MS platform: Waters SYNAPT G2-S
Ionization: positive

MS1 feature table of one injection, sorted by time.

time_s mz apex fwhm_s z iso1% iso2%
804 715.547 6.5e2 25 - - -
804 915.658 5.9e2 31 - - -
804 853.597 5.9e2 19 - - -
806 959.693 2.2e3 47 - - -
806 591.495 2.2e3 101 - - -
806 939.687 2.1e3 54 - - -
806 944.715 1.7e3 66 1 63 -
806 796.612 1.4e3 37 1 62 -
806 192.124 1.4e3 62 - - -
806 177.113 1.1e3 39 - - -
806 773.584 9.9e2 48 - - -
806 789.577 9.5e2 23 - - -
806 297.217 8.7e2 89 - - -
806 179.129 8.2e2 54 - - -
806 733.505 8.1e2 75 - - -
806 856.575 7.7e2 39 - - -
806 332.330 7.5e2 81 - - -
806 757.528 6.9e2 25 - - -
806 681.483 6.8e2 12 - - -
806 111.079 6.4e2 87 - - -
806 926.710 6.3e2 60 - - -
809 629.446 1.0e3 18 - - -
811 109.076 9.4e2 77 - - -
811 804.568 8.9e2 18 - - -
811 691.491 7.7e2 43 - - -
811 969.716 7.6e2 18 - - -
811 827.587 7.6e2 70 - - -
811 883.687 7.4e2 33 - - -
811 468.374 7.4e2 54 - - -
811 774.543 7.2e2 42 - - -
811 152.118 6.9e2 83 - - -
811 629.546 6.1e2 70 - - -
813 684.552 2.3e3 60 - - -
813 803.576 1.8e3 31 - - -
813 761.575 1.3e3 25 - - -
813 589.479 1.2e3 72 - - -
813 899.692 1.1e3 21 - - -
813 811.622 1.0e3 43 - - -
813 657.477 9.2e2 27 - - -
813 256.262 8.4e2 25 - - -
813 983.707 8.2e2 31 - - -
813 340.320 7.8e2 18 - - -
813 982.675 7.6e2 31 - - -
813 859.595 7.0e2 16 - - -
813 808.655 7.0e2 14 - - -
813 521.380 6.7e2 50 - - -
816 339.288 1.1e4 118 - - -
816 577.516 1.0e4 131 - - -
816 603.532 1.0e4 116 - - -
816 550.626 5.4e3 21 1 45 10
816 270.278 2.2e3 25 - - -
816 413.264 1.4e3 16 - - -
816 165.113 1.3e3 62 - - -
816 137.082 1.2e3 64 - - -
816 550.488 1.1e3 80 - - -
816 720.547 1.0e3 17 - - -
816 772.573 1.0e3 69 - - -
816 429.238 9.1e2 12 - - -
816 167.129 8.5e2 58 - - -
816 134.071 8.2e2 74 - - -
816 649.515 8.1e2 70 - - -
816 731.535 7.7e2 23 - - -
816 708.558 7.5e2 21 - - -
816 777.561 7.1e2 31 - - -
816 973.665 7.0e2 27 - - -
816 729.562 6.7e2 43 - - -
816 206.139 6.2e2 44 - - -
816 477.355 5.9e2 16 - - -
818 151.097 2.2e3 101 - - -
818 689.485 1.8e3 56 - - -
818 788.604 1.3e3 76 - - -
818 177.113 1.0e3 46 - - -
818 940.672 9.2e2 21 - - -
818 282.278 9.1e2 29 - - -
818 937.676 9.0e2 16 - - -
818 264.268 7.3e2 93 - - -
818 735.547 6.7e2 31 - - -
818 761.546 6.3e2 33 - - -
821 111.091 2.4e3 85 - - -
821 153.113 2.4e3 87 - - -
821 155.129 1.7e3 100 - - -
821 138.102 1.5e3 64 - - -
821 629.451 1.2e3 108 - - -
821 178.108 1.2e3 56 - - -
821 799.602 8.7e2 48 - - -
821 914.677 8.3e2 21 - - -
821 141.958 7.9e2 87 - - -
821 97.076 7.9e2 48 - - -
821 96.961 7.3e2 12 - - -
821 204.124 7.1e2 66 - - -
821 929.636 7.0e2 25 - - -
821 621.543 6.3e2 27 - - -
823 613.180 3.3e3 78 1 40 -
823 163.097 1.5e3 66 - - -
823 717.551 1.0e3 31 - - -
823 800.550 1.0e3 48 - - -
823 707.477 9.4e2 33 - - -
823 763.599 8.4e2 60 - - -
823 715.530 8.4e2 23 - - -
823 924.694 8.3e2 64 - - -
823 984.692 7.4e2 27 - - -
825 578.520 4.1e3 131 - - -
825 869.587 1.2e3 33 - - -
825 642.527 1.2e3 75 - - -
825 175.097 1.1e3 66 - - -
825 523.470 1.0e3 82 - - -
825 600.605 8.8e2 52 - - -
825 781.632 6.0e2 49 - - -
825 162.102 6.0e2 33 - - -
825 217.120 5.9e2 14 - - -
827 643.525 8.2e3 110 1 45 -
827 752.584 1.9e3 18 - - -
827 789.559 1.8e3 50 - - -
827 126.102 1.5e3 83 - - -
827 825.568 1.3e3 43 - - -
827 803.551 1.3e3 17 - - -
827 685.554 1.1e3 60 - - -
827 913.668 1.0e3 56 - - -
827 814.558 8.3e2 22 - - -
827 997.677 8.1e2 37 - - -
827 861.617 8.0e2 23 - - -
827 951.626 7.8e2 19 - - -
827 946.714 7.6e2 23 - - -
827 1023.694 7.4e2 27 - - -
827 857.586 7.2e2 41 - - -
827 719.509 6.8e2 25 - - -
827 805.567 6.6e2 14 - - -
827 635.540 6.5e2 75 - - -
829 610.182 2.1e4 75 1 54 40
829 618.615 1.0e4 97 - - -
829 384.333 2.7e3 91 - - -
829 124.087 2.4e3 87 - - -
829 467.371 1.9e3 93 - - -
829 757.554 1.3e3 20 1 38 -
829 666.635 1.2e3 23 1 56 -
829 766.618 1.1e3 69 1 77 -
829 897.677 1.1e3 91 - - -
829 356.069 9.5e2 68 - - -
829 936.739 9.5e2 52 - - -
829 314.276 9.4e2 106 - - -
829 551.192 9.2e2 114 - - -
829 774.588 8.8e2 33 - - -
829 684.537 8.6e2 10 - - -
829 605.474 8.3e2 74 - - -
829 815.594 8.0e2 64 - - -
829 925.694 7.5e2 18 - - -
829 658.537 7.4e2 87 - - -
829 139.098 7.0e2 50 - - -
829 909.631 6.7e2 31 - - -
829 357.067 6.7e2 27 - - -
829 235.167 6.6e2 23 - - -
829 202.108 6.5e2 41 - - -
829 696.645 6.3e2 16 - - -
829 819.570 6.1e2 75 - - -
829 935.651 6.0e2 54 - - -
831 604.535 4.4e3 107 - - -
831 112.087 2.4e3 60 - - -
831 549.485 2.4e3 89 - - -
831 937.660 2.3e3 50 - - -
831 815.695 1.6e3 93 - - -
831 601.515 1.6e3 85 - - -
831 551.500 1.5e3 97 - - -
831 122.071 1.5e3 97 - - -
831 604.599 1.2e3 50 - - -
831 493.386 1.0e3 81 - - -
831 180.124 1.0e3 77 - - -
831 618.454 1.0e3 93 - - -
831 703.552 9.0e2 29 - - -
831 669.536 8.7e2 84 - - -
831 801.619 7.8e2 31 - - -
831 629.549 7.6e2 58 - - -
831 755.583 7.5e2 29 - - -
831 385.341 7.3e2 24 - - -
831 931.652 7.1e2 23 - - -
831 982.691 6.5e2 20 - - -
831 841.606 5.9e2 21 - - -
835 942.699 1.8e3 48 - - -
835 149.082 1.5e3 81 - - -
835 773.528 1.3e3 20 - - -
835 635.486 1.1e3 99 - - -
835 754.614 1.0e3 88 - - -
835 753.592 9.6e2 41 - - -
835 190.108 9.3e2 71 - - -
835 161.082 6.7e2 44 - - -
835 441.319 6.5e2 25 - - -
835 816.545 6.5e2 39 - - -
835 140.118 6.3e2 50 - - -
837 110.071 2.1e3 81 - - -
837 761.580 1.2e3 25 - - -
837 945.736 9.0e2 27 - - -
837 630.615 8.5e2 81 - - -
837 660.552 8.2e2 46 - - -
837 818.560 8.1e2 33 - - -
837 763.609 6.6e2 22 - - -
837 489.207 6.5e2 29 - - -
837 790.561 6.4e2 31 - - -
837 951.714 6.0e2 29 - - -
837 123.091 6.0e2 58 - - -
837 798.599 5.9e2 8 - - -
839 383.329 9.4e3 98 - - -
839 355.068 2.8e3 67 - - -
839 799.545 1.7e3 39 - - -
839 661.501 1.5e3 103 - - -
839 773.587 1.4e3 45 - - -
839 923.683 1.1e3 43 - - -
839 691.519 1.0e3 16 - - -
839 752.592 1.0e3 29 - - -
839 194.140 9.8e2 73 - - -
839 148.087 9.1e2 66 - - -
839 853.651 7.9e2 35 - - -
839 857.575 7.9e2 10 - - -
839 899.643 7.4e2 21 - - -
841 619.619 5.2e3 95 - - -
841 634.486 2.2e3 114 - - -
841 681.480 1.4e3 48 - - -
841 614.178 1.3e3 64 - - -
841 771.556 1.0e3 12 - - -
841 871.599 1.0e3 35 - - -
841 592.499 9.6e2 87 - - -
841 965.680 7.9e2 41 - - -
841 641.533 7.3e2 64 - - -
841 843.592 7.3e2 17 - - -
841 799.566 7.3e2 14 - - -
841 697.577 7.1e2 58 - - -
841 916.681 7.0e2 20 - - -
841 980.675 6.9e2 33 - - -
841 780.593 6.8e2 14 - - -
843 369.350 8.8e3 103 1 33 5
843 575.500 5.6e3 95 1 37 -
843 684.553 1.9e3 44 - - -
843 942.711 1.8e3 41 - - -
843 719.539 1.6e3 39 1 44 -
843 788.558 1.3e3 27 - - -
843 972.655 9.6e2 33 - - -
843 745.556 9.5e2 35 - - -
843 703.485 9.1e2 16 - - -
843 967.620 9.0e2 19 - - -
843 881.680 8.8e2 48 - - -
843 949.707 8.6e2 45 - - -
843 934.723 7.1e2 27 - - -
843 979.675 5.9e2 12 - - -
845 959.687 3.8e3 62 - - -
845 617.451 2.5e3 86 - - -
845 722.578 1.6e3 27 - - -
845 899.689 1.3e3 23 - - -
845 951.638 1.2e3 33 - - -
845 813.575 1.2e3 19 - - -
845 491.371 1.0e3 69 - - -
845 799.600 9.5e2 35 1 71 -
845 958.662 8.9e2 18 - - -
845 816.699 8.9e2 119 - - -
845 635.429 8.0e2 25 - - -
845 871.661 7.0e2 17 - - -
845 925.611 6.6e2 45 - - -
848 705.483 5.3e3 103 1 47 27
848 956.663 2.2e3 37 - - -
848 773.537 2.1e3 25 - - -
848 759.556 2.0e3 18 - - -
848 507.366 1.6e3 68 - - -
848 927.720 1.5e3 45 - - -
848 788.549 1.5e3 64 - - -
848 869.588 1.4e3 21 1 50 -
848 579.528 1.4e3 35 - - -
848 867.581 1.2e3 25 1 47 -
848 620.622 1.1e3 85 - - -
848 632.630 1.1e3 93 - - -
848 735.517 9.6e2 19 - - -
848 931.661 9.3e2 16 - - -
848 757.539 8.1e2 25 - - -
848 764.604 7.6e2 18 - - -
848 932.713 7.5e2 46 - - -
848 829.612 6.9e2 39 - - -
848 797.597 6.5e2 20 - - -
848 798.588 6.3e2 16 - - -
850 655.467 5.1e3 121 1 48 -
850 640.527 2.4e3 16 - - -
850 939.664 2.2e3 25 - - -
850 981.673 1.6e3 41 - - -
850 745.533 1.3e3 27 - - -
850 718.505 1.0e3 37 - - -
850 997.663 1.0e3 23 - - -
850 883.699 9.4e2 39 - - -
850 960.747 9.2e2 46 - - -
850 565.400 8.9e2 33 - - -
850 281.050 8.6e2 66 - - -
850 966.701 8.5e2 56 - - -
850 915.628 7.7e2 12 - - -
850 739.547 7.6e2 23 - - -
850 925.262 7.5e2 18 - - -
850 964.775 7.5e2 44 - - -
852 633.483 4.3e3 115 - - -
852 633.425 3.5e3 55 1 39 -
852 802.564 2.9e3 33 - - -
852 674.582 2.8e3 57 1 58 -
852 803.576 2.7e3 41 - - -
852 786.589 1.9e3 30 - - -
852 829.585 1.5e3 14 - - -
852 708.504 1.4e3 19 1 47 -
852 808.665 1.4e3 12 1 65 -
852 665.507 1.4e3 76 - - -
852 338.340 1.4e3 23 - - -
852 733.508 1.1e3 35 - - -
852 724.604 8.4e2 22 - - -
852 816.579 8.2e2 23 - - -
852 685.510 7.3e2 64 - - -
852 970.729 7.3e2 10 - - -
852 630.454 6.7e2 22 - - -
854 659.498 6.8e3 109 1 41 -
854 803.568 3.7e3 36 1 40 -
854 787.547 3.1e3 43 - - -
854 663.451 3.0e3 25 1 52 -
854 813.561 2.7e3 23 1 45 -
854 679.466 2.1e3 41 1 45 -
854 771.569 2.1e3 18 - - -
854 789.563 2.0e3 23 - - -
854 945.723 1.9e3 17 - - -
854 808.657 1.6e3 25 1 56 -
854 182.189 1.5e3 23 - - -
854 827.575 1.4e3 31 - - -
854 780.628 1.4e3 56 - - -
854 790.527 1.2e3 35 1 60 -
854 690.487 1.2e3 21 - - -
854 645.532 1.1e3 56 - - -
854 857.586 1.0e3 17 - - -
854 921.674 9.5e2 89 - - -
854 900.691 9.0e2 31 - - -
854 775.588 8.8e2 22 - - -
854 495.227 8.1e2 75 - - -
854 883.607 7.5e2 47 - - -
854 803.528 6.8e2 15 - - -
856 941.687 3.2e3 34 - - -
856 944.697 2.3e3 15 - - -
856 937.643 1.9e3 19 - - -
856 789.550 1.8e3 19 - - -
856 696.574 1.8e3 44 - - -
856 759.573 1.6e3 31 - - -
856 731.519 1.3e3 31 - - -
856 536.164 1.1e3 21 - - -
856 682.485 1.0e3 44 - - -
856 774.532 1.0e3 17 - - -
856 817.554 9.6e2 71 - - -
856 817.583 8.4e2 25 - - -
860 801.560 5.3e3 43 - - -
860 717.505 2.7e3 27 - - -
860 775.546 2.4e3 103 1 53 -
860 825.561 2.0e3 24 - - -
860 803.543 1.9e3 21 - - -
860 938.654 1.9e3 8 - - -
860 138.102 1.4e3 8 - - -
860 923.690 1.3e3 16 - - -
860 759.516 1.3e3 21 - - -
860 927.624 8.7e2 35 - - -
862 957.673 5.3e3 42 1 65 -
862 955.656 4.0e3 28 - - -
862 658.608 4.0e3 86 1 46 -
862 941.699 3.6e3 24 1 92 -
862 785.585 3.0e3 67 - - -
862 960.695 2.4e3 21 - - -
862 773.549 1.9e3 21 - - -
862 815.570 1.6e3 33 - - -
862 757.556 9.4e2 10 - - -
862 918.686 8.7e2 21 - - -
864 737.544 3.3e3 40 - - -
864 939.681 3.1e3 18 - - -
864 937.669 2.5e3 32 - - -
864 967.709 1.9e3 6 - - -
866 1021.537 1.9e4 13 - - -
866 953.639 1.3e4 22 - - -
866 943.706 5.6e3 28 - - -
866 1099.655 3.9e3 20 - - -
866 842.558 2.6e3 24 - - -
866 787.600 2.4e3 67 - - -
866 927.720 2.2e3 16 - - -
869 893.971 2.2e4 18 - - -
869 893.846 2.2e4 18 - - -
869 893.909 2.0e4 18 - - -
869 953.435 2.0e4 18 - - -
869 894.034 2.0e4 20 - - -
869 893.784 2.0e4 18 - - -
869 953.369 1.9e4 18 - - -
869 1021.394 1.8e4 15 - - -
869 1021.610 1.7e4 15 - - -
869 1021.466 1.7e4 18 - - -
869 841.503 1.6e4 22 - - -
869 953.301 1.6e4 15 3 107 -
869 1100.117 1.4e4 13 - - -
869 1099.963 1.4e4 17 - - -
869 953.235 1.4e4 15 3 167 -
869 1021.323 1.4e4 18 - - -
869 1100.040 1.3e4 20 - - -
869 1099.885 1.3e4 15 - - -
869 841.441 1.3e4 22 - - -
869 894.097 1.3e4 20 - - -
869 953.769 1.1e4 20 - - -
869 1100.193 9.6e3 13 - - -
869 893.720 9.6e3 20 2 88 -
869 1099.808 8.3e3 15 - - -
869 1191.459 8.0e3 15 - - -
869 840.387 8.0e3 18 - - -
869 1021.822 8.0e3 15 - - -
